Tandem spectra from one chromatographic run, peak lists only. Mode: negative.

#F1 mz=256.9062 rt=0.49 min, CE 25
(97.9300 8)
(99.9242 10)
(106.1438 1)
(116.9271 7)
(198.8328 4)
(198.8639 100)
(213.8192 8)

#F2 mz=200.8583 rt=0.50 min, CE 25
(99.9244 20)
(200.8586 100)

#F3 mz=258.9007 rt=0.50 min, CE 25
(99.9244 18)
(199.8506 1)
(200.8584 100)

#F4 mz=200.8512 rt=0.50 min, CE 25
(99.9244 100)

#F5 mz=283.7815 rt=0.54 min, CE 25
(79.6289 1)
(97.4791 3)
(137.5822 1)
(169.3426 1)
(183.2709 1)
(199.8504 16)
(283.7815 100)

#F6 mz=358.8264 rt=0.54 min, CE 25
(115.9195 2)
(121.8854 2)
(199.8506 100)
(200.8579 2)
(300.7837 2)

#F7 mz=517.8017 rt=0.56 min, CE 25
(97.4767 54)
(117.5652 19)
(199.8499 100)
(200.8590 37)
(205.6060 21)

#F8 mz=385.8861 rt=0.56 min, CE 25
(161.0569 3)
(199.8506 100)
(220.9821 4)
(267.7869 28)
(299.7754 6)

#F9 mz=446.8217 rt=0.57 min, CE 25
(77.0508 10)
(199.8507 30)
(200.8506 100)
(218.9744 10)
(328.7195 12)
(367.0918 11)

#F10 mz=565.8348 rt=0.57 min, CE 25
(173.0705 100)
(177.0116 87)
(266.7142 93)
(306.9990 92)
(353.9082 89)
(391.8694 83)

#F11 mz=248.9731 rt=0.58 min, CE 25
(248.9196 1)
(248.9306 1)
(248.9731 100)
(249.0159 1)
(249.0266 1)

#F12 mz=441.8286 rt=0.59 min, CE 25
(141.1008 18)
(197.8559 100)
(199.8510 58)
(323.7273 26)

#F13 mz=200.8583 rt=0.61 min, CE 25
(99.9244 19)
(200.8587 100)

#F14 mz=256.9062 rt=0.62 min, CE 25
(97.9300 7)
(99.9245 8)
(115.9189 1)
(116.9269 5)
(178.8463 1)
(198.8326 4)
(198.8639 100)
(208.0233 1)
(213.8180 7)
(216.9266 1)

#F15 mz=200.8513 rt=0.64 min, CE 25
(99.9244 100)

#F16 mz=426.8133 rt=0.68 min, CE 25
(84.0335 41)
(153.1655 35)
(200.8579 100)
(274.2570 30)

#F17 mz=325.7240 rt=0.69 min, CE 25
(185.9251 2)
(197.8565 7)
(199.8505 100)
(325.7247 4)

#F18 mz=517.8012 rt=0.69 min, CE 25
(199.8507 100)
(280.8715 48)
(309.2679 48)
(329.1324 56)

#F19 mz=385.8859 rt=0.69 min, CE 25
(97.4777 6)
(199.8505 100)
(267.7869 33)
(371.8273 5)

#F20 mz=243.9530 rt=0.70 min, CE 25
(100.9319 27)
(115.9196 91)
(158.9744 58)
(183.8562 12)
(185.8639 29)
(199.8510 27)
(200.8503 100)
(201.8666 15)
(215.8453 36)
(225.7981 21)

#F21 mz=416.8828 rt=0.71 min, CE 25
(93.0468 94)
(251.1958 90)
(256.7556 100)
(370.9263 97)

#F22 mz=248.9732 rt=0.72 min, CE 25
(248.9195 1)
(248.9731 100)
(249.0160 1)
(249.0268 1)

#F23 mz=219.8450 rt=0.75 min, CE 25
(124.8934 2)
(125.8721 1)
(129.8663 3)
(134.8930 1)
(160.8412 33)
(161.8564 2)
(175.9411 1)
(201.8354 1)
(202.8499 1)
(219.8451 100)

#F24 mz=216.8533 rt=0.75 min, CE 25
(101.0707 20)
(116.9273 16)
(127.0501 11)
(128.0341 22)
(155.0816 14)
(173.0924 26)
(187.1080 12)
(199.0719 55)
(199.8505 52)
(216.8534 100)

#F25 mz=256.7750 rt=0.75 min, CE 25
(126.9037 7)
(128.0340 18)
(134.8935 5)
(136.8909 4)
(198.8634 10)
(213.0870 3)
(220.8449 41)
(239.0671 13)
(239.0880 3)
(256.7765 100)

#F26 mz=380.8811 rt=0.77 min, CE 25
(112.9843 19)
(134.8936 100)
(306.9911 3)

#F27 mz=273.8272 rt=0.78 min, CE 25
(100.9319 3)
(112.9843 14)
(115.9193 8)
(116.9273 38)
(179.8398 100)
(211.9664 3)
(214.0479 5)
(227.7961 2)
(238.8593 2)
(273.8273 38)

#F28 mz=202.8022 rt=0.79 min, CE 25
(99.9238 3)
(115.9192 2)
(116.0490 3)
(116.9269 4)
(118.0497 23)
(127.0501 7)
(135.0301 50)
(145.0609 100)
(159.0023 5)
(173.0924 10)

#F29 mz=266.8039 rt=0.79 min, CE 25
(92.9268 2)
(135.0302 100)

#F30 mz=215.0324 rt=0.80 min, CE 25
(89.0231 73)
(99.9240 37)
(114.0227 33)
(146.9819 61)
(147.0489 52)
(147.0654 89)
(148.0430 32)
(154.9464 89)
(179.0555 34)
(215.0335 100)

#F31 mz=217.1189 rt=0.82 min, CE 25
(88.0391 15)
(89.0230 17)
(115.0194 16)
(115.9195 31)
(130.0865 16)
(158.9746 20)
(173.0923 29)
(187.0412 61)
(187.1082 100)
(217.1197 70)

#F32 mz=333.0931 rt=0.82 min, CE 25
(89.0230 64)
(112.9843 100)
(171.0591 6)
(180.9733 4)
(192.0481 66)
(200.9891 7)
(221.0939 5)
(243.0615 21)
(255.1134 7)
(265.1214 4)

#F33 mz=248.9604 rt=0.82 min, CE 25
(112.9843 100)
(154.9728 6)

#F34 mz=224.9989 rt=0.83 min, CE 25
(89.0230 40)
(112.9843 100)
(113.9248 7)
(129.0156 6)
(131.0114 84)
(156.9801 4)
(157.0112 17)
(163.1117 11)
(179.0554 15)
(224.9998 2)

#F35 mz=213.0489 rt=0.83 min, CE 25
(115.9194 3)
(118.9228 3)
(125.0342 1)
(127.0501 8)
(128.0342 2)
(145.0609 100)
(171.9464 2)
(197.9914 1)

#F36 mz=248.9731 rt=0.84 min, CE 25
(112.9843 15)
(248.9731 100)

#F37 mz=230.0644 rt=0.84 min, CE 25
(89.0230 34)
(99.9243 4)
(115.9192 4)
(118.0498 100)
(139.9368 2)
(146.0450 2)
(185.9620 5)
(186.0380 5)
(230.0648 16)

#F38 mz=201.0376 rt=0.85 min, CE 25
(89.0230 100)
(99.9245 3)
(100.9241 1)
(115.0193 1)
(115.9193 2)
(139.1118 2)
(157.1339 1)
(183.1020 1)
(201.0376 10)

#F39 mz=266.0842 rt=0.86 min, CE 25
(112.9841 2)
(114.0229 3)
(114.9322 2)
(115.0195 100)
(116.9270 5)
(130.0379 2)
(150.1226 2)
(164.0350 2)
(266.0842 96)

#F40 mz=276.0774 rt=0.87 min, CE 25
(76.9093 4)
(89.0225 15)
(156.0341 5)
(186.0443 28)
(216.0553 5)
(276.0771 100)

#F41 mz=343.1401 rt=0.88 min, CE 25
(101.0220 22)
(115.9192 100)
(158.9742 30)
(159.2043 21)
(163.0603 49)
(228.2685 22)
(287.9893 21)
(297.1339 50)
(332.2733 25)

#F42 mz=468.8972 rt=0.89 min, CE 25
(110.7314 23)
(112.9842 100)
(117.7308 22)
(121.5363 20)
(198.3383 24)
(417.3827 22)

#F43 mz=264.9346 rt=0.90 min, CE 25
(96.9585 7)
(112.9844 100)
(114.0229 8)
(141.9461 9)

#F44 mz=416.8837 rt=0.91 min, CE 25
(77.2455 18)
(86.2523 22)
(112.9843 100)
(117.6803 24)
(133.0868 20)

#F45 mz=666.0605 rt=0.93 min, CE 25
(281.1318 2)
(283.8912 2)
(357.4071 2)
(458.5216 2)
(643.2307 2)
(666.0602 100)

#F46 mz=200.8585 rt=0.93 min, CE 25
(89.0229 16)
(97.0279 2)
(98.9557 2)
(99.9245 20)
(115.9193 3)
(139.1120 7)
(143.1071 2)
(157.0869 2)
(183.1030 4)
(200.8588 100)

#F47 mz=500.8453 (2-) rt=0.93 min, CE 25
(97.4795 70)
(112.9842 100)
(148.0789 24)
(180.9722 29)
(269.3320 20)
(332.6621 23)
(483.3176 22)
(627.7480 21)
(672.0333 23)

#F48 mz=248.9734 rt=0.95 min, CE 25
(112.9843 2)
(248.9731 100)

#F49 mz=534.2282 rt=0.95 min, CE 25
(92.9084 6)
(100.9316 29)
(115.9196 80)
(119.9448 7)
(158.9747 100)
(169.0984 7)

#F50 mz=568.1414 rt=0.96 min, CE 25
(90.1094 5)
(99.9245 100)
(116.9273 5)
(324.3387 5)
(495.8295 5)
(498.1350 78)

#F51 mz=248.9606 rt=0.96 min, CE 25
(112.9843 100)

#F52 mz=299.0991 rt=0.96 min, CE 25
(78.9575 3)
(115.9188 4)
(116.9271 5)
(154.9467 4)
(196.9938 28)
(239.0410 100)
(252.2740 3)
(257.0518 11)
(299.0980 13)

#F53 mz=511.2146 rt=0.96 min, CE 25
(80.9903 3)
(98.9374 5)
(100.9564 3)
(113.9250 26)
(114.9324 6)
(115.9191 5)
(122.9773 2)
(135.8218 2)
(511.2143 100)

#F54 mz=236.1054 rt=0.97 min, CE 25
(87.9233 11)
(97.9296 6)
(103.9190 26)
(146.9374 7)
(168.0271 54)
(192.1154 9)
(203.9565 5)
(218.0964 4)
(222.8226 4)
(236.1054 100)

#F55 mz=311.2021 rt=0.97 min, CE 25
(100.9316 19)
(115.9195 41)
(149.0966 24)
(158.9747 62)
(174.9551 34)
(187.8343 7)
(216.9361 10)
(265.1469 9)
(293.2098 7)
(311.1975 100)

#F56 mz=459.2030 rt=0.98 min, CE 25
(81.9645 64)
(102.9551 81)
(206.8983 100)
(381.8655 75)

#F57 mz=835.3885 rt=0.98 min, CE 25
(85.0275 2)
(133.0651 2)
(147.1172 1)
(439.1926 7)
(835.3881 100)

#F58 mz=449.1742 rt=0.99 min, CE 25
(112.0776 90)
(130.9987 87)
(133.9058 96)
(139.1193 84)
(375.1213 100)

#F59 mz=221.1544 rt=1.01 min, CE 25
(197.8566 1)
(221.1543 100)

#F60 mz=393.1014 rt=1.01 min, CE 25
(99.9244 15)
(115.9188 5)
(116.9272 15)
(154.9419 3)
(171.9462 44)
(172.9526 3)
(287.3559 3)
(320.0721 9)
(375.0909 5)
(393.1013 100)

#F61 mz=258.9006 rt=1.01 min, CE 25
(96.9676 1)
(99.9244 20)
(130.0858 1)
(157.1225 1)
(200.8584 100)
(215.8171 2)

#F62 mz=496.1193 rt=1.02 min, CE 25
(89.2090 5)
(97.4768 6)
(99.9241 6)
(112.7509 4)
(236.4423 5)
(311.4885 4)
(394.1382 4)
(496.1200 100)

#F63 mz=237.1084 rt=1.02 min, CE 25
(88.9668 3)
(97.9296 8)
(99.9239 5)
(114.0042 2)
(193.1199 6)
(237.1090 100)

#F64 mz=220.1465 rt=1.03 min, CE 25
(112.0734 1)
(197.8565 3)
(220.1465 100)

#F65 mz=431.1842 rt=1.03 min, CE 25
(158.9744 100)
(169.0607 64)
(225.7900 67)
(369.3590 63)

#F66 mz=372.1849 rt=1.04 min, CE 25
(100.9323 20)
(115.9195 100)
(116.9275 22)
(158.8723 3)
(236.0147 9)
(372.1859 7)

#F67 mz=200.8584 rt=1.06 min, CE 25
(99.9244 20)
(115.9193 1)
(200.8585 100)

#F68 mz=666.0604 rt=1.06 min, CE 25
(83.7606 2)
(97.4752 3)
(97.4806 4)
(134.7302 3)
(158.5221 3)
(320.2945 3)
(390.3300 3)
(666.0606 100)

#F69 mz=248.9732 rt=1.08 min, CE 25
(248.9196 1)
(248.9731 100)
(249.0158 1)
(249.0266 1)

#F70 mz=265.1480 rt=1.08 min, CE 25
(96.9587 8)
(265.1480 100)

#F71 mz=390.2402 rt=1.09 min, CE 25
(78.0515 3)
(87.7480 3)
(130.6582 3)
(181.3115 3)
(265.6993 4)
(291.3935 3)
(390.2398 100)

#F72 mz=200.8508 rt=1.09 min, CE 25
(99.9244 100)
(115.9195 3)

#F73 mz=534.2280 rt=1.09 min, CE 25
(97.4792 100)
(139.6551 51)
(213.1531 52)
(215.7325 53)

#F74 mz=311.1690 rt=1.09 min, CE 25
(100.9317 5)
(115.9190 7)
(158.9745 12)
(174.9555 11)
(294.2946 3)
(311.1692 100)

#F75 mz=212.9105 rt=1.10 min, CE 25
(114.9589 4)
(118.9229 81)
(145.0606 25)
(169.1231 7)
(169.1585 4)
(212.9105 100)

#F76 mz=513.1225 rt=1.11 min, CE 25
(100.9318 24)
(115.9194 100)
(116.9270 24)
(119.0585 5)
(205.1864 5)
(211.1005 6)
(232.8864 5)
(513.1224 13)

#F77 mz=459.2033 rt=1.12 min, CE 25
(91.7463 69)
(193.1407 89)
(241.7832 72)
(414.0078 100)

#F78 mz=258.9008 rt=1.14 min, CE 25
(99.9245 19)
(199.8504 1)
(200.8283 1)
(200.8584 100)
(215.8164 1)

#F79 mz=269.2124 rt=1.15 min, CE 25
(81.9830 9)
(195.1884 10)
(200.8596 14)
(200.8816 12)
(225.2200 10)
(233.1697 9)
(269.2124 100)

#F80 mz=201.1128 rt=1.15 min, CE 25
(99.9244 100)
(100.9246 4)
(201.1122 6)

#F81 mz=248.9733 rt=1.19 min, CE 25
(248.9196 1)
(248.9305 1)
(248.9731 100)
(249.0159 1)
(249.0267 1)

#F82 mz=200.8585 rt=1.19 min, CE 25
(99.9244 20)
(115.9197 1)
(200.8586 100)

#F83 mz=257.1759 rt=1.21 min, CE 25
(88.1065 5)
(97.9296 15)
(99.9243 24)
(115.9192 8)
(116.9271 50)
(198.8321 5)
(198.8639 100)
(213.0591 9)
(213.8190 17)
(257.1752 24)

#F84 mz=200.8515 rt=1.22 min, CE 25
(99.9244 100)

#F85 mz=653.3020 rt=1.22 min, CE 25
(131.9841 8)
(179.8964 8)
(240.9006 8)
(272.3094 10)
(277.8985 8)
(434.9302 9)
(653.3016 100)

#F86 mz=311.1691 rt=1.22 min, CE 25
(147.0962 9)
(158.9736 8)
(167.8645 8)
(174.9552 20)
(311.1694 100)

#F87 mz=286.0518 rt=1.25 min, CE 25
(105.0956 37)
(116.9271 100)
(242.0609 42)
(260.0725 65)

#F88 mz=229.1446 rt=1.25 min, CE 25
(99.9239 34)
(125.8718 13)
(181.8966 10)
(184.8636 44)
(185.8626 12)
(199.8508 100)
(200.8508 19)
(229.1447 72)

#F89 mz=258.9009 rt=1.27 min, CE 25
(99.9244 17)
(200.8584 100)
(215.8159 1)

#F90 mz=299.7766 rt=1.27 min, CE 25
(75.8796 5)
(199.8510 58)
(204.1565 5)
(207.0904 6)
(257.0626 5)
(299.7762 100)

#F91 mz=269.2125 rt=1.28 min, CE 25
(106.3379 9)
(122.8443 10)
(269.2116 100)

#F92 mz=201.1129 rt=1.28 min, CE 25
(99.9244 100)
(100.9246 5)
(139.1123 3)
(201.1130 8)

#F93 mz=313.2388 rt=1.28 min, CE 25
(75.0067 32)
(81.1048 12)
(85.0468 12)
(91.0202 20)
(100.9317 24)
(115.9193 100)
(144.9225 41)
(257.8133 14)
(313.2380 66)

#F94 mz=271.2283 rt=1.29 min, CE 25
(97.4772 35)
(107.9370 20)
(124.8266 18)
(271.2271 100)

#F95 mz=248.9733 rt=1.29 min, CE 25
(248.9195 1)
(248.9731 100)
(249.0158 1)
(249.0267 1)

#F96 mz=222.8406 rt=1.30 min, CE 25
(99.9245 21)
(126.0674 2)
(162.8924 2)
(199.8504 36)
(222.8405 100)

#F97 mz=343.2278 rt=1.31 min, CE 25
(100.9320 29)
(115.9195 100)
(144.9226 20)
(158.9747 36)
(160.9742 23)
(206.8981 24)
(224.8396 53)
(225.7982 20)
(281.2275 19)

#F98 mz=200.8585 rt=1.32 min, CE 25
(99.9244 20)
(200.8587 100)

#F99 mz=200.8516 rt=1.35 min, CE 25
(99.9244 100)

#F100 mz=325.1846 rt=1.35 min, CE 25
(132.8817 4)
(237.8838 5)
(268.7581 5)
(325.1842 100)

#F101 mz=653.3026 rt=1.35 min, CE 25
(78.9571 11)
(119.8351 6)
(285.1246 6)
(418.4317 7)
(463.7117 7)
(594.7547 6)
(653.3016 100)

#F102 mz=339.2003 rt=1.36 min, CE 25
(113.9247 8)
(115.9194 5)
(146.9377 4)
(158.9745 6)
(197.8576 3)
(220.8462 22)
(339.1998 100)

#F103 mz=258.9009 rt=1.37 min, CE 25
(99.9244 20)
(200.8584 100)
(215.8171 1)

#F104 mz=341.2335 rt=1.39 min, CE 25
(75.0068 3)
(99.9240 4)
(100.9323 24)
(115.9194 65)
(116.9269 5)
(158.9745 59)
(199.8514 6)
(222.8404 100)
(223.8400 3)
(297.2437 8)

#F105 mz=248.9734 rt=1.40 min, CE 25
(248.9194 1)
(248.9732 100)
(249.0159 1)
(249.0267 1)

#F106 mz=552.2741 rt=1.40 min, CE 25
(262.1225 35)
(282.2546 34)
(283.2435 77)
(327.2328 100)

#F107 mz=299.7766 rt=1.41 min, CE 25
(199.8508 36)
(205.1504 9)
(299.7764 100)

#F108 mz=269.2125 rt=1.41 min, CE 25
(93.2358 9)
(97.4757 19)
(111.7848 9)
(155.2811 10)
(164.1243 7)
(200.8808 13)
(269.2117 100)

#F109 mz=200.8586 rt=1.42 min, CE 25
(99.9244 19)
(200.8587 100)

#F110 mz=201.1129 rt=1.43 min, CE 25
(99.9244 100)
(100.9242 5)
(115.9192 3)
(116.9272 3)
(139.1115 3)
(201.1128 15)

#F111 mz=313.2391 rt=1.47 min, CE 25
(75.0070 36)
(100.9320 39)
(110.0810 18)
(115.9196 100)
(144.9225 39)
(200.8584 25)
(313.2385 41)

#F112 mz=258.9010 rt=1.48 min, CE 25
(99.9244 19)
(199.8496 1)
(200.8584 100)
(215.8165 2)

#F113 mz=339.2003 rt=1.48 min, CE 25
(113.9248 5)
(115.9192 7)
(121.0130 3)
(128.9344 3)
(156.9801 6)
(220.8456 13)
(251.9250 3)
(339.1995 100)

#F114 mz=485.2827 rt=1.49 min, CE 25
(101.0040 13)
(303.1649 14)
(306.7262 15)
(322.3473 14)
(485.2825 100)

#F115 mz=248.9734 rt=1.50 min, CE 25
(248.9191 1)
(248.9731 100)
(249.0159 1)
(249.0264 1)

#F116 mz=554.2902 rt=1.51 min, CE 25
(108.8805 27)
(170.8550 30)
(207.8505 33)
(279.3263 25)
(329.2484 100)
(502.9963 27)

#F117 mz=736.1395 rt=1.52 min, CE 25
(170.8111 16)
(372.0551 17)
(414.8139 17)
(621.0349 19)
(644.5287 20)
(736.1375 100)

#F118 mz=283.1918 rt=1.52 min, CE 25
(97.4788 80)
(153.3402 43)
(260.6197 38)
(283.1931 100)

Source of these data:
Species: Homo sapiens
Mass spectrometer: Thermo Q Exactive Orbitrap
Preparation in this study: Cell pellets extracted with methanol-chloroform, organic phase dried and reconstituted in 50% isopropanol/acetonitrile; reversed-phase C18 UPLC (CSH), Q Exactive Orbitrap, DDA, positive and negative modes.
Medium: DMEM with 10% fetal bovine serum
Genotype: STBD1 knockdown (shSTBD1)
Material: renal cancer cells
Strain: RCC4
Extract: methanol-chloroform lipid extraction
Method: negative ion mode
Study: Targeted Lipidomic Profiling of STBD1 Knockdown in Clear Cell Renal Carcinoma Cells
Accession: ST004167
